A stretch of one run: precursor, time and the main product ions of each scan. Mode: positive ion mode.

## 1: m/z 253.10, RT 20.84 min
dominant: 217.248; 225.163; 235.196 | intermediate: 147.160; 195.125 | minor: 98.963; 105.115; 118.960; 133.132; 151.156; 157.182; 165.036; 188.933; 193.124; 197.209; 199.115; 206.855; 247.935

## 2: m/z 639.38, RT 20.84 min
dominant: 621.236 | intermediate: 552.369; 561.258; 579.318; 607.280; 622.273 | minor: 547.205; 548.249; 551.687; 553.350; 562.281; 563.366; 565.308; 580.331; 589.253; 595.186; 608.366; 611.307

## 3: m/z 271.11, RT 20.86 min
dominant: 149.160; 158.077; 158.860; 175.141; 187.024; 189.092; 201.197; 215.100; 225.185; 239.104; 256.225 | intermediate: 129.924; 133.056; 146.187; 159.958; 161.172; 162.076; 163.173; 214.117; 217.231; 229.111; 235.141

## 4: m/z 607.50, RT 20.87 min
dominant: 547.325; 548.265 | intermediate: 589.281 | minor: 531.315; 532.432; 534.151; 549.332; 575.175

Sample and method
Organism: Okeania plumata
MS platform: LTQ Advantage Max spectrometer
Method: LTQ Advantage Max
Material: cyanobacteria
Dataset: Cyanobacteria, Okeania plumata
